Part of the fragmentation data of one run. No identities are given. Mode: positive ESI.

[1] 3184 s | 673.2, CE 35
# Large (25-100%)
552.3, 654.6, 448.9, 601.4, 627.0, 479.2, 304.1, 637.2, 523.5, 641.1, 539.0
# Small (0-25%)
610.1, 310.3, 628.5, 616.2, 216.9, 210.9, 504.5, 603.0, 655.6, 583.0, 594.2, 302.2, 405.4, 350.6, 433.3, 595.2, 536.0

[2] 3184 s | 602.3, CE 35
# Large (25-100%)
473.3, 277.2
# Small (0-25%)
584.3, 455.2, 438.3, 456.2, 370.1, 527.4, 583.6, 179.0, 437.2, 353.4, 295.3, 461.4, 309.1, 241.2, 585.3, 531.2, 566.2

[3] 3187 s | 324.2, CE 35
# Large (25-100%)
268.1
# Small (0-25%)
212.0

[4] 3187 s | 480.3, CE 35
# Large (25-100%)
463.3, 308.9
# Small (0-25%)
272.7, 437.5, 435.3, 459.2, 255.0, 436.4, 224.3, 321.1, 471.3, 453.3, 417.0, 325.5, 221.1, 307.5, 290.9, 382.2, 417.7, 274.1, 341.1, 250.2, 349.3, 231.0, 319.1, 265.2, 235.1, 462.3

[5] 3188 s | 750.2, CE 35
# Large (25-100%)
732.0, 718.7, 730.0, 601.8, 703.8, 479.1, 269.1, 548.1
# Small (0-25%)
510.4, 481.2, 573.5, 411.4, 713.9, 600.9, 569.3, 526.4, 335.1, 732.6, 695.4

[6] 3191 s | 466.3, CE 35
# Large (25-100%)
449.4, 294.8, 458.2, 448.7, 423.2, 409.2, 363.5, 421.8, 259.0
# Small (0-25%)
421.1, 434.6, 392.2, 219.4, 403.5, 295.7, 335.1, 437.8, 312.3, 161.1, 407.4, 259.8, 466.7, 431.3, 136.9, 288.5, 375.2, 450.2, 351.2

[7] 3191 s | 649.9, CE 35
# Large (25-100%)
596.0, 502.9, 529.0, 602.6, 559.6, 480.8, 631.5, 614.2, 632.5, 467.3, 592.5, 485.5, 286.9, 605.2, 535.3
# Small (0-25%)
640.8, 424.8, 590.1, 444.0, 624.3, 309.0, 469.3, 411.5, 403.4, 402.6, 308.1

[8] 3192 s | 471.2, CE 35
# Large (25-100%)
335.1, 333.1
# Small (0-25%)
275.1, 453.3, 339.3, 317.1

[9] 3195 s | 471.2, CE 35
# Large (25-100%)
335.2, 333.2
# Small (0-25%)
275.1, 339.1, 453.4, 452.7

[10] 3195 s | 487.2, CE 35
# Large (25-100%)
469.2, 468.3, 355.2, 290.9, 426.7
# Small (0-25%)
423.1, 441.2, 317.2, 321.3, 335.4, 411.3, 182.9, 319.0, 307.1, 448.3, 347.2, 390.9, 487.0, 197.3, 287.5, 451.4, 348.9, 159.9, 231.0, 191.2, 432.9, 407.8, 200.1

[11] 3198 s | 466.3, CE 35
# Large (25-100%)
295.1, 295.9, 258.7, 259.7, 449.2
# Small (0-25%)
409.1, 144.9, 366.6, 305.2, 292.4, 241.8, 421.2, 269.1, 314.2, 450.3, 156.0, 233.2, 330.7, 138.1, 337.3, 429.2, 173.1, 195.8, 293.7, 228.5, 193.0, 317.9, 307.2

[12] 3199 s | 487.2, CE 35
# Large (25-100%)
469.2, 468.5, 319.2, 317.2, 318.1, 328.3, 335.3
# Small (0-25%)
201.0, 406.4, 412.9, 451.3, 428.9, 290.9, 380.6, 367.4, 417.3, 441.0, 358.1, 443.0, 223.2, 415.0, 212.9, 419.7, 405.4, 350.6, 402.4, 459.3, 320.8

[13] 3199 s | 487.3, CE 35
# Large (25-100%)
468.8, 469.6, 478.1, 454.7
# Small (0-25%)
443.5, 440.8, 413.1, 142.6, 367.2, 470.3, 335.4, 405.9, 291.3, 451.1, 415.3, 270.3, 315.2, 341.1, 269.2, 333.2, 311.2, 195.2, 237.0, 407.4, 429.4, 319.3, 433.4, 321.2

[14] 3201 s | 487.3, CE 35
# Large (25-100%)
469.2, 477.4, 404.8
# Small (0-25%)
191.2, 335.2, 312.9, 427.5, 450.5, 358.6, 433.3, 363.5, 353.4, 441.2, 430.3, 459.1, 322.5, 371.3, 287.0, 329.2, 395.2, 163.3, 327.4, 445.9, 257.5, 423.0, 146.9, 216.4, 320.9

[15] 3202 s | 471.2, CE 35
# Large (25-100%)
335.2, 333.1
# Small (0-25%)
275.2, 453.2, 339.0, 336.2, 317.1, 424.9

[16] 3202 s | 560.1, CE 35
# Large (25-100%)
349.0
# Small (0-25%)
251.1, 430.1, 541.1, 542.3, 412.3, 309.1, 163.0, 473.3, 168.9, 474.0, 549.4, 311.1, 421.2, 312.2, 176.9

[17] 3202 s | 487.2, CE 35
# Large (25-100%)
468.9, 469.8, 454.6, 457.8, 450.9, 441.1, 446.0, 463.9
# Small (0-25%)
443.5, 319.0, 324.0, 477.4, 302.9, 354.9, 451.7, 383.3, 412.9, 309.0, 389.3, 325.2, 315.2, 213.1, 270.3, 431.6, 281.1, 445.4, 337.3, 332.9

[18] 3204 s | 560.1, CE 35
# Large (25-100%)
349.1
# Small (0-25%)
541.2, 251.0, 542.2, 515.2, 291.3, 430.2, 473.1, 516.1, 413.2, 513.9, 285.0, 451.3, 168.9, 163.0

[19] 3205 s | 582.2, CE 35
# Large (25-100%)
564.1, 308.1
# Small (0-25%)
563.5, 435.2, 417.2, 257.3, 453.2, 179.1, 404.3, 248.6, 538.4, 314.3, 534.1, 389.0, 437.1, 558.6, 332.2, 434.4, 371.2, 228.8, 256.0, 306.8, 523.5

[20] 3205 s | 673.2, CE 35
# Large (25-100%)
655.3, 619.1, 455.4, 586.8, 537.3, 641.7, 493.0, 603.3, 341.5
# Small (0-25%)
373.3, 626.9, 592.0, 654.2, 422.0, 594.7, 636.8, 389.9, 672.9, 612.3, 305.0, 610.3, 629.2, 583.2, 643.3, 393.0

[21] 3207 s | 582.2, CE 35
# Large (25-100%)
564.0, 308.1
# Small (0-25%)
257.2, 179.0, 520.0, 546.3, 434.7, 233.1, 435.3, 559.9

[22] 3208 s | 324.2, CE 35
# Large (25-100%)
268.1
# Small (0-25%)
212.1

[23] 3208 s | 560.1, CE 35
# Large (25-100%)
349.0
# Small (0-25%)
541.2, 251.0, 309.3, 542.2, 430.2, 412.4, 168.9, 413.3, 550.7, 523.3, 163.1, 545.3, 291.2, 516.2, 515.1, 285.2, 473.1, 462.9

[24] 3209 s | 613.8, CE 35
# Large (25-100%)
605.0, 595.3, 569.3, 596.4, 567.1, 512.0, 414.2, 551.7, 559.1, 308.1, 530.6
# Small (0-25%)
492.4, 370.9, 534.9, 327.9, 586.7, 536.1, 525.2, 583.6, 407.8, 484.6, 565.4, 349.0, 277.4, 364.2, 380.4, 576.9, 391.3

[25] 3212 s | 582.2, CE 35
# Large (25-100%)
564.0, 308.1
# Small (0-25%)
257.2, 309.3, 538.3, 435.3, 179.0, 546.2, 249.0, 534.0, 421.2, 313.0, 294.1

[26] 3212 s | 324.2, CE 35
# Large (25-100%)
268.1
# Small (0-25%)
212.1

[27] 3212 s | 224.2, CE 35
# Large (25-100%)
207.0, 182.9
# Small (0-25%)
206.3, 178.1, 208.0, 200.9, 164.0, 196.1, 182.2

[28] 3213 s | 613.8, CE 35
# Large (25-100%)
595.3, 596.2, 566.7, 485.4, 455.0, 526.8, 570.4, 311.2, 569.4, 555.7, 604.2, 373.5
# Small (0-25%)
540.5, 578.3, 347.2, 579.3, 349.2, 473.5, 332.2, 343.2, 365.0, 367.1, 228.4, 554.4, 414.4, 467.3, 552.3, 501.6

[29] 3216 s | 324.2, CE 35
# Large (25-100%)
268.1
# Small (0-25%)
212.0

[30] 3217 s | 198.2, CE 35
# Large (25-100%)
180.0, 82.8, 96.9, 107.0, 80.8, 121.0, 68.9, 94.9, 92.9, 114.0, 99.9, 110.9
# Small (0-25%)
128.0, 78.9, 85.9, 125.0, 71.9, 135.0, 163.0, 66.8, 156.1, 109.0, 70.9, 181.0, 141.9, 138.0, 85.0, 138.9

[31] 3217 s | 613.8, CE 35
# Large (25-100%)
596.3, 569.4, 595.7, 594.8, 591.5, 523.1, 567.9, 570.7, 555.0, 586.9, 496.8, 498.2, 178.9, 471.3, 439.6
# Small (0-25%)
355.1, 577.4, 566.8, 434.5, 549.6, 467.4, 585.5, 394.3, 505.0, 449.3, 487.8, 526.0, 530.6

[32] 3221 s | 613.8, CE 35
# Large (25-100%)
596.3, 595.0, 467.2, 570.3, 448.9, 595.7, 508.3
# Small (0-25%)
417.5, 309.3, 569.5, 567.2, 605.0, 520.4, 341.3, 227.2, 322.2, 377.3, 551.8, 553.4, 409.4, 381.3, 484.5, 256.9, 517.1, 486.3, 384.1, 219.0, 452.3

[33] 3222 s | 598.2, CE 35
# Large (25-100%)
440.2, 458.2, 580.2, 311.1, 274.1, 451.2, 469.2
# Small (0-25%)
523.3, 422.1, 433.2, 552.0, 247.0, 415.2, 280.5, 508.8, 505.4, 234.1, 329.1, 198.9, 536.1, 539.5, 330.0, 463.3, 353.4, 553.7, 193.1, 440.8, 563.4

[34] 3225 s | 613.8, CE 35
# Large (25-100%)
596.3, 570.5, 467.4, 550.0, 533.0, 525.5, 509.9, 595.2, 569.4, 355.2, 597.0, 449.1, 582.0, 568.7
# Small (0-25%)
564.3, 291.1, 268.4, 542.8, 553.8, 308.1, 515.1, 577.9, 522.7, 307.2, 518.1, 399.1, 607.4, 365.1

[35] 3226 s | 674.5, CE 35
# Large (25-100%)
656.0, 584.3, 646.2, 648.1, 501.3, 615.5, 646.9, 297.2, 657.5, 592.1, 345.2, 421.5, 357.3, 217.2, 480.4, 632.9
# Small (0-25%)
311.1, 643.0, 566.5, 444.4, 618.7, 457.8, 348.3, 215.9, 529.7, 308.3, 436.1, 611.0

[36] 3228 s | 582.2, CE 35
# Large (25-100%)
564.6, 565.3, 308.1, 309.1
# Small (0-25%)
435.3, 563.7, 417.2, 453.1, 477.2, 436.2, 547.3, 305.9, 179.1, 303.1, 405.4, 418.4, 288.8, 454.2, 257.2, 521.4, 274.1, 283.2, 490.3, 534.3, 321.0, 332.0, 401.2, 525.4

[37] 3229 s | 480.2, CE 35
# Large (25-100%)
463.3, 462.5
# Small (0-25%)
437.3, 435.1, 392.0, 308.3, 313.3, 434.0, 359.7, 368.1, 431.1, 417.1, 421.7, 236.1, 377.3, 421.1, 432.1, 423.4, 339.3, 141.1, 353.4, 447.1, 337.2, 382.2, 316.0, 443.8, 249.1, 398.9

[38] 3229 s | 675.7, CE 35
# Large (25-100%)
657.4, 623.8, 631.7, 513.2, 553.9, 658.5, 631.0, 655.2, 592.6, 656.5, 475.0, 465.1, 309.1, 465.7, 653.4, 643.2
# Small (0-25%)
639.0, 433.5, 435.0, 589.3, 488.1, 544.3, 407.0, 611.4, 604.2, 530.3, 201.1, 348.3

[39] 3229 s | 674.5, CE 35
# Large (25-100%)
656.1, 375.2, 357.2, 465.3, 584.3, 217.1, 606.0, 309.2, 442.5, 553.4, 502.0, 572.9, 490.8, 588.6
# Small (0-25%)
538.0, 638.4, 657.1, 497.0, 598.3, 567.2

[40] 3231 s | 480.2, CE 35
# Large (25-100%)
463.4, 462.6, 436.8, 417.1
# Small (0-25%)
359.2, 437.5, 435.2, 193.1, 422.4, 438.8, 174.2, 362.1, 417.8, 402.9, 452.5, 360.8, 386.6, 443.4, 318.3, 349.3, 287.7, 286.3, 149.9, 226.3, 461.8, 171.1, 445.4, 303.6

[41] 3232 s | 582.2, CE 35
# Large (25-100%)
565.0, 308.0, 309.2
# Small (0-25%)
564.1, 435.2, 436.2, 453.2, 258.0, 405.3, 539.4, 277.1, 453.9, 369.2, 538.5, 563.4, 574.0, 546.3, 350.4, 257.2, 259.2, 382.1, 314.4, 402.0, 274.2, 411.2, 239.0, 290.2, 478.2

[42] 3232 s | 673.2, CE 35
# Large (25-100%)
655.2, 599.5, 626.7, 356.1, 627.5, 487.4, 629.2, 637.0
# Small (0-25%)
425.2, 399.0, 548.4, 651.9, 623.2, 630.2, 320.9, 546.9, 511.3, 636.1, 293.3, 566.4, 611.7, 539.2, 588.5, 381.0, 577.8, 656.6, 580.4, 493.8

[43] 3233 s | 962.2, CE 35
# Large (25-100%)
824.0, 859.2, 824.6, 905.9, 917.7, 864.3, 943.5, 898.5, 794.0
# Small (0-25%)
772.7, 932.0, 890.9, 872.6

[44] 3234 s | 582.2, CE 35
# Large (25-100%)
564.0, 308.1
# Small (0-25%)
257.2, 546.2, 435.1, 453.2, 417.1, 290.6, 233.0, 563.3, 178.9, 323.6, 315.1, 426.2, 565.2

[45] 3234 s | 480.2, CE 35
# Large (25-100%)
463.2, 462.3, 417.4, 444.4, 406.9, 420.1, 435.1, 468.3, 437.3, 471.1
# Small (0-25%)
411.2, 393.1, 289.2, 283.0, 399.1, 394.8, 150.9, 172.1, 201.1, 157.1, 391.0, 447.9, 274.3, 422.6, 384.8, 255.2, 421.3, 293.3

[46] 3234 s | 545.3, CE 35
# Large (25-100%)
416.2, 277.2, 527.2, 398.3
# Small (0-25%)
381.2, 399.3, 309.2, 251.0, 528.4, 259.2, 275.2, 509.3, 241.2, 380.3, 335.4, 295.1, 482.0

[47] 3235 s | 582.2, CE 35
# Large (25-100%)
565.1, 308.1, 309.1, 564.3, 546.8
# Small (0-25%)
179.1, 435.1, 570.3, 538.7, 489.1, 453.5, 523.2, 257.1, 340.3, 394.3, 498.7, 417.4, 258.1, 521.5, 477.3, 529.1, 466.5, 291.2, 454.7, 189.0, 536.6, 239.3, 507.4

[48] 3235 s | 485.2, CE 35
# Large (25-100%)
317.1
# Small (0-25%)
467.3

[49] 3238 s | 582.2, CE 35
# Large (25-100%)
308.2, 564.2, 257.2
# Small (0-25%)
435.2, 546.3, 274.1, 179.0, 524.1, 471.2, 291.2, 453.1, 563.5, 417.2, 492.1, 404.2, 368.1, 402.9, 402.1, 519.3, 415.2, 247.2, 426.0, 299.0, 332.0, 405.5, 418.6, 419.5, 528.4

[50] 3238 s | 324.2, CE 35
# Large (25-100%)
268.1
# Small (0-25%)
212.1

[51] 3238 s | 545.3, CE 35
# Large (25-100%)
416.2, 277.1, 398.2
# Small (0-25%)
527.2, 381.2, 399.2, 309.2, 370.4, 295.2, 259.2, 251.0, 380.4, 509.2, 275.5, 528.1, 241.2

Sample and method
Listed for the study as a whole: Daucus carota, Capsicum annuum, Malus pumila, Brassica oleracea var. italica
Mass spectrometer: LTQ-FT (Thermo Fisher Scientific)
This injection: tissue: root; isolate: KDRI2022_SE62_KP003; organism: Daucus carota
Title: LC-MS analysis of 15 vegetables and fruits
